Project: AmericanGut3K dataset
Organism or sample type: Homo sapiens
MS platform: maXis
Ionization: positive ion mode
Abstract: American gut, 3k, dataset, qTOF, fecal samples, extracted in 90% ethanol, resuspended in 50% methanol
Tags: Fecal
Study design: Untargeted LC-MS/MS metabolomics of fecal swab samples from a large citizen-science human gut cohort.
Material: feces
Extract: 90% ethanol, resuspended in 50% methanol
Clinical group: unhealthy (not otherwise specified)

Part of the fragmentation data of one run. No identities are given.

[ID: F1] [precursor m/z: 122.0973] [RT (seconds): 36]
# Product m/z  Rel. Int. [%]
122.099  100
120.084  5
117.973  5
117.030  7
77.039  8

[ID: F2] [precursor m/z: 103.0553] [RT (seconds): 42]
# Product m/z  Rel. Int. [%]
103.055  100
77.041  11

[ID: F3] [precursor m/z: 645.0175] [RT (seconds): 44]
# Product m/z  Rel. Int. [%]
641.239  64
607.119  70
596.994  64
572.476  100
482.323  97
429.450  97
418.188  76
347.124  85
337.202  61
307.127  76
287.089  64
285.930  97
273.185  64
267.040  91
223.057  97
179.068  85
162.014  76
126.090  61

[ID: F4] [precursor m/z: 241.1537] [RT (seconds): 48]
# Product m/z  Rel. Int. [%]
241.156  100
225.041  7
219.052  6
195.146  5
184.000  10
180.983  7
161.104  12
125.901  10
87.046  10

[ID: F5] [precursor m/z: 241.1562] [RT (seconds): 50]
# Product m/z  Rel. Int. [%]
241.156  100
225.073  8
224.972  6
197.020  4
196.061  7
178.123  9
178.050  6
165.078  8
163.145  9
136.927  6
134.097  7

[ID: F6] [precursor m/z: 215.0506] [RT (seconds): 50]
# Product m/z  Rel. Int. [%]
215.053  100
211.018  24
205.037  24
174.058  19
169.064  21
158.933  25
137.111  16
117.070  29
116.070  24
89.063  29

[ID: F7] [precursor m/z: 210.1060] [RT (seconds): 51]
# Product m/z  Rel. Int. [%]
203.950  7
202.039  10
195.122  48
193.090  12
191.093  13
191.012  8
177.111  14
165.071  6
163.099  100
158.970  7
152.892  7
131.093  12
123.056  9
103.071  9
103.041  35
89.059  31
83.040  9
77.061  24

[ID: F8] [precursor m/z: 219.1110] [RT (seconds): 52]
# Product m/z  Rel. Int. [%]
219.111  48
217.105  100
217.045  7
202.106  11
185.105  7
184.095  9
183.105  6
178.001  6
176.983  5
165.995  5
143.111  5
130.082  3
90.978  6
90.055  9
85.065  5

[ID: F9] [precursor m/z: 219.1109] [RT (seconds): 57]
# Product m/z  Rel. Int. [%]
219.111  31
217.106  100
212.958  6
209.012  6
193.067  8
189.043  9
153.032  6

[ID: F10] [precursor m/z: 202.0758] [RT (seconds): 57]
# Product m/z  Rel. Int. [%]
202.075  100
192.885  56
176.973  39
174.018  53
158.039  51
135.070  27
131.953  37
123.044  42
84.051  75

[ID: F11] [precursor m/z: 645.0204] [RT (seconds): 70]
# Product m/z  Rel. Int. [%]
645.022  100
620.031  54
591.103  38
587.921  44
542.008  49
537.479  43
492.926  39
440.956  48
417.166  48
349.003  57
340.953  43
312.935  46
246.949  34
237.022  52
229.076  46
177.050  36
139.039  54
83.020  34

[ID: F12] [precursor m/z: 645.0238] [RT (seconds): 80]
# Product m/z  Rel. Int. [%]
645.032  100
597.998  24
584.012  31
583.052  26
551.761  38
532.223  23
527.043  36
460.880  19
443.164  20
434.816  28
377.011  36
351.398  31
346.963  38
278.969  27
278.075  20
258.135  28
186.058  22

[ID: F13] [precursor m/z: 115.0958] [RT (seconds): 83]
# Product m/z  Rel. Int. [%]
115.092  100
97.066  56
95.025  40

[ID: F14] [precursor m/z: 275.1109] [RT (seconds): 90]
# Product m/z  Rel. Int. [%]
275.110  100
261.020  6
239.100  5
234.944  6
233.974  6
216.976  8
214.141  6
209.012  6
208.938  7
200.088  7
176.943  12
172.130  7
159.111  4

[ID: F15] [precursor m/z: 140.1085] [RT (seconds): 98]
# Product m/z  Rel. Int. [%]
140.108  100
116.971  14
112.079  7
108.962  10
99.085  7

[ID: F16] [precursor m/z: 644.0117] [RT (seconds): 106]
# Product m/z  Rel. Int. [%]
644.011  100
640.968  10
640.000  6
615.733  6
606.096  5
602.025  14
585.746  7
574.352  4
573.023  6
568.882  5
562.734  5
548.796  5
479.165  6
396.926  5
378.960  4
321.020  5
273.028  5
232.913  4

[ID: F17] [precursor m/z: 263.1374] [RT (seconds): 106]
# Product m/z  Rel. Int. [%]
263.134  26
261.132  100

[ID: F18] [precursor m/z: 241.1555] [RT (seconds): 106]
# Product m/z  Rel. Int. [%]
241.152  9
239.152  18
196.132  12
196.095  6
195.117  5
178.115  17
177.114  8
164.082  6
162.974  6
152.101  7
151.093  5
135.096  7
134.092  58
133.084  37
95.087  5
91.064  7
90.066  42
89.061  100

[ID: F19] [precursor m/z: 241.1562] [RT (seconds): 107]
# Product m/z  Rel. Int. [%]
239.150  28
198.818  9
195.120  6
178.118  10
177.114  13
152.105  22
151.100  15
134.091  54
133.086  100
133.051  7
108.075  6
108.043  6
107.073  14
95.085  5
91.065  5
90.065  55
90.036  5
89.061  95

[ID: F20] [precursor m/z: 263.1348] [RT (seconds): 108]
# Product m/z  Rel. Int. [%]
263.138  18
261.131  100
261.080  6

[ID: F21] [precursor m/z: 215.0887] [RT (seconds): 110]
# Product m/z  Rel. Int. [%]
215.091  100
168.108  6
167.027  8
165.047  4
161.133  5
153.016  7
137.054  12
136.978  7
131.930  5
126.981  11

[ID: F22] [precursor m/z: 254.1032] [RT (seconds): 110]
# Product m/z  Rel. Int. [%]
239.151  100
207.117  6
207.095  4
201.040  3
195.122  3
193.092  3
176.020  3
164.072  3
133.087  25
122.026  3
119.071  4
112.041  4
107.071  4
104.042  6
103.040  22
91.043  3
89.060  31
87.042  4

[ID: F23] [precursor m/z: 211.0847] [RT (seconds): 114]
# Product m/z  Rel. Int. [%]
211.085  100
195.121  6
184.064  5
175.023  7
163.921  7
154.067  21
153.053  7
149.034  8
149.015  7
139.078  8
125.983  7
113.148  8
87.042  9
87.029  6

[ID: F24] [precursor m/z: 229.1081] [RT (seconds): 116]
# Product m/z  Rel. Int. [%]
212.105  38
210.078  38
205.040  53
190.992  100
175.100  43
174.974  45
171.082  41
169.088  64
165.137  41
147.075  55

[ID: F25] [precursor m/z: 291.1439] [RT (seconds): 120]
# Product m/z  Rel. Int. [%]
291.141  100
280.076  5
273.156  7
273.119  6
259.117  13
253.902  10
247.054  5
245.072  7
239.028  8
231.073  8
212.921  9
185.123  6
183.079  9
181.033  7
162.093  7
152.079  7
127.038  6
87.042  8

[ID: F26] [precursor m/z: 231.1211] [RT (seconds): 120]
# Product m/z  Rel. Int. [%]
231.120  100
221.053  6
216.039  6
212.122  6
193.041  9
189.054  4
187.024  6
186.169  8
172.038  5
166.050  7
156.135  6
156.100  4
136.073  5
117.051  11

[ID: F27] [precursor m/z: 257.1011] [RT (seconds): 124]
# Product m/z  Rel. Int. [%]
257.103  100
251.027  9
240.159  6
239.135  6
239.084  11
235.048  6
233.010  8
214.995  6
214.059  6
198.965  8
159.080  6
155.980  11
133.089  6
111.040  7
110.060  7
106.053  8

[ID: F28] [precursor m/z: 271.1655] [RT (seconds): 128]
# Product m/z  Rel. Int. [%]
271.167  100
228.064  6
224.746  8
220.903  3
202.901  6
202.084  5
193.086  6
174.953  5
171.113  4
167.080  6
161.067  6
154.087  6
151.151  5
135.117  7
131.082  5
131.063  5
130.053  7
124.076  7

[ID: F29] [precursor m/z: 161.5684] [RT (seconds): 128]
# Product m/z  Rel. Int. [%]
148.058  31
147.044  8
145.049  6
145.019  10
139.054  100
137.013  8
135.051  7
126.046  48
125.048  8
120.002  7
119.004  16
117.040  7
113.033  7
105.068  7
105.039  6
101.993  7
100.993  11
82.019  8

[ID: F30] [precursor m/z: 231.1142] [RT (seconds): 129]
# Product m/z  Rel. Int. [%]
231.115  66
214.089  45
213.045  6
188.072  29
187.127  6
185.108  4
172.076  4
170.100  4
169.089  8
168.083  15
159.099  11
158.097  100
157.088  5
154.066  7
146.060  5
145.080  4
143.075  21
130.067  7

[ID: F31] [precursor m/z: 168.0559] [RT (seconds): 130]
# Product m/z  Rel. Int. [%]
168.055  100
155.048  4
151.097  3
149.023  4
148.060  10
146.043  3
144.000  5
143.968  3
139.977  2
139.054  17
138.962  3
135.050  5
126.044  19
122.038  4
84.961  11

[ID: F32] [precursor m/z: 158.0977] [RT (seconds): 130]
# Product m/z  Rel. Int. [%]
158.098  100
156.085  6
153.940  7
148.056  9
143.075  42
130.067  6
126.967  8
125.007  11
119.948  6
118.068  7
117.056  5

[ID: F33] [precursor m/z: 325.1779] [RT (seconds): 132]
# Product m/z  Rel. Int. [%]
325.180  100
310.100  8
277.140  6
265.123  11
264.984  5
258.928  5
249.131  5
218.137  5
208.119  5
208.036  5
207.144  5
207.116  14
205.042  5
189.101  7
174.968  5
149.130  4
128.069  7
103.036  9

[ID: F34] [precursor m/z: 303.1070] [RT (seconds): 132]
# Product m/z  Rel. Int. [%]
303.108  100
301.127  3
285.183  6
284.178  33
283.181  6
263.012  4
257.114  6
187.931  3
178.118  6
149.042  4
148.998  3
144.078  3
133.085  9
130.092  4
124.076  4
117.074  3
90.063  8
89.062  4

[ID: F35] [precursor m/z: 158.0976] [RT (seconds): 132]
# Product m/z  Rel. Int. [%]
158.097  100
144.080  9
143.075  31
134.985  6
131.084  5
125.002  15
99.071  8
97.064  5
79.022  15
78.994  10

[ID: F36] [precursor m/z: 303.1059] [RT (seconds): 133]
# Product m/z  Rel. Int. [%]
303.107  100
301.121  8
285.180  8
284.180  14
283.174  4
253.957  6
245.013  4
239.020  5
231.118  7
204.068  7
193.131  5
191.042  4
160.119  6
157.140  5
156.114  5
145.050  4
91.064  5
89.064  6

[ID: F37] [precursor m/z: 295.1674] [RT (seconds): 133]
# Product m/z  Rel. Int. [%]
295.165  100
289.063  7
275.077  9
263.096  7
253.128  9
244.102  6
220.031  8
204.015  9
196.114  10
195.116  29
193.061  7
186.087  6
174.104  7
167.068  7
166.052  10
150.022  8
133.083  6
89.058  12

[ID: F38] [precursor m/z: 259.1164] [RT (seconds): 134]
# Product m/z  Rel. Int. [%]
259.113  100
256.954  5
253.094  5
240.104  7
236.956  4
231.049  4
225.080  5
218.929  6
214.128  7
214.053  6
130.066  6

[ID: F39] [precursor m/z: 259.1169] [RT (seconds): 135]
# Product m/z  Rel. Int. [%]
259.117  100
242.125  5
232.087  6
227.158  4
223.035  7
214.076  5
195.125  5
189.052  3
179.057  7
171.030  5
123.028  7
121.956  5
107.084  4
95.050  11
79.053  7

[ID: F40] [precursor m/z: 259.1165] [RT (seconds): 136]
# Product m/z  Rel. Int. [%]
259.115  100
256.098  11
253.099  6
244.128  5
241.108  6
235.054  5
231.034  9
225.092  13
210.056  10
198.183  9
192.147  10
189.037  6
178.095  7
137.100  8
136.900  6
119.054  5
117.071  6

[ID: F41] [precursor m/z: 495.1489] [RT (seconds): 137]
# Product m/z  Rel. Int. [%]
495.151  100
493.170  7
493.131  11
485.505  7
471.192  11
457.237  7
433.150  9
432.045  7
375.205  13
349.184  14
348.047  8
335.259  8
330.869  7
280.910  7
265.110  8
195.057  8
145.108  7
140.030  9

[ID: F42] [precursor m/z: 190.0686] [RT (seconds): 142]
# Product m/z  Rel. Int. [%]
190.070  100
177.008  6
175.071  10
168.057  8
163.030  8
162.976  11
161.066  39
152.059  8
149.967  6
148.054  23
147.045  8
146.058  10
144.102  7
139.054  25
137.094  8
126.048  13
113.037  10
103.037  8

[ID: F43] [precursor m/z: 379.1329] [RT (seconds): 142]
# Product m/z  Rel. Int. [%]
379.133  53
377.140  100
321.139  4
321.122  3
319.137  19
318.996  3
277.106  3
251.080  4
247.086  5
242.182  3

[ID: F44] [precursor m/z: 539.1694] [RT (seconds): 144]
# Product m/z  Rel. Int. [%]
539.173  100
536.230  6
502.119  6
494.206  5
440.215  5
419.223  25
392.204  6
369.143  7
363.084  6
341.156  6
300.089  6
299.122  6
242.084  7
193.012  6
159.118  6
139.076  7
99.042  6
87.045  10

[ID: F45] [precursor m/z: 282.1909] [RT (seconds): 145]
# Product m/z  Rel. Int. [%]
282.193  100
265.872  9
265.158  17
255.075  8
248.095  9
221.135  8
218.163  14
207.126  28
187.134  13
179.190  11
177.117  37
166.117  10
163.096  11
161.120  14
133.085  16
121.088  8
97.067  17
89.060  30

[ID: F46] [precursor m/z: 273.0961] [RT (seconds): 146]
# Product m/z  Rel. Int. [%]
273.093  100
271.160  8
257.140  10
228.126  9
209.111  8
204.843  6
202.091  28
200.073  10
199.060  11
184.074  11
178.012  7
177.036  8
147.049  7
136.973  7
129.074  10
119.048  9
83.085  9
75.017  9

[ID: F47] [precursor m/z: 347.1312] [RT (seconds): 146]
# Product m/z  Rel. Int. [%]
347.132  100
345.142  11
297.029  9
291.079  10
282.973  9
275.144  7
270.129  9
261.111  9
249.026  9
229.075  10
211.061  8
206.128  8
197.046  7
193.100  8
181.089  11
179.147  8
166.083  9
151.849  15

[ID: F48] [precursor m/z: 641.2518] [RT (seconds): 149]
# Product m/z  Rel. Int. [%]
372.228  16
371.228  100
271.034  16
265.165  4
177.114  10
156.012  12
133.087  26
89.060  11

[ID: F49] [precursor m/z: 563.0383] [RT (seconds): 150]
# Product m/z  Rel. Int. [%]
560.298  3
481.258  11
396.164  4
319.201  3
311.026  7
295.007  10
294.019  16
293.013  100
292.121  4
290.096  4
276.943  4
271.028  4

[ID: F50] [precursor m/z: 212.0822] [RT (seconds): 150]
# Product m/z  Rel. Int. [%]
212.081  100
195.118  11
195.101  9
193.080  7
190.066  13
183.080  40
181.070  9
163.028  9
162.061  11
161.067  31
148.056  35
146.170  10
145.018  9
139.051  55
133.085  7
126.046  16
120.084  14
119.085  8

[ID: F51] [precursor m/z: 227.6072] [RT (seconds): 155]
# Product m/z  Rel. Int. [%]
226.099  5
225.058  9
219.056  7
208.058  5
207.059  36
206.099  9
205.091  100
200.865  5
189.043  20
185.075  4
183.078  47
181.038  9
163.028  27
161.066  24
145.021  23
126.047  6
125.054  6
100.990  4

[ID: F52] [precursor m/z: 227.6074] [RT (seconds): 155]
# Product m/z  Rel. Int. [%]
225.064  6
218.106  5
207.055  52
206.092  13
205.091  100
196.093  4
189.044  8
183.079  48
181.040  14
179.042  6
174.073  5
171.027  5
163.028  18
161.068  54
159.080  5
145.019  14
139.054  10
126.045  11

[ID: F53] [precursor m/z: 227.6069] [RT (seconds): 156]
# Product m/z  Rel. Int. [%]
207.057  34
205.093  100
196.087  14
189.046  21
184.960  10
183.076  39
178.992  11
164.028  10
163.032  31
161.066  19
152.138  10
152.049  10
145.020  22
139.055  20
125.000  9
121.102  15
117.153  9
95.088  9

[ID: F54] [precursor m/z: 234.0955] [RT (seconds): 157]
# Product m/z  Rel. Int. [%]
234.095  100
216.081  9
207.055  6
205.098  10
205.018  8
203.076  13
183.077  24
177.060  17
176.987  8
169.040  12
168.056  11
165.124  6
163.029  9
161.066  34
148.059  22
128.062  6
126.048  7
119.005  6

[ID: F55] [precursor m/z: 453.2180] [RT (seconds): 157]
# Product m/z  Rel. Int. [%]
453.218  6
451.215  100
393.210  15

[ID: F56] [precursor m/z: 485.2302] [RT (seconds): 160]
# Product m/z  Rel. Int. [%]
485.225  9
483.268  27
482.266  100
481.263  4
467.221  4
439.222  5
424.227  4
423.229  13
180.100  3

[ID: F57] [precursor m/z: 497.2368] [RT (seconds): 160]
# Product m/z  Rel. Int. [%]
497.236  100
495.242  98
495.193  6

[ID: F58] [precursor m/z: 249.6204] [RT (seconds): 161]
# Product m/z  Rel. Int. [%]
235.070  6
233.074  23
227.106  100
225.065  20
207.054  60
205.092  62
189.044  21
183.108  5
183.078  14
181.039  20
174.072  12
163.027  21
161.066  41
161.018  6
145.019  27
139.057  7
135.116  5
126.043  5

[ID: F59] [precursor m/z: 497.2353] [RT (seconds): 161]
# Product m/z  Rel. Int. [%]
497.236  98
495.241  100

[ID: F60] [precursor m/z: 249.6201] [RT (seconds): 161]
# Product m/z  Rel. Int. [%]
233.073  56
227.108  100
225.065  13
207.056  63
205.091  69
196.087  28
189.044  51
188.025  8
185.077  11
183.081  22
181.038  9
174.074  10
163.029  12
161.067  35
152.059  12
145.019  32
139.053  31
89.062  9
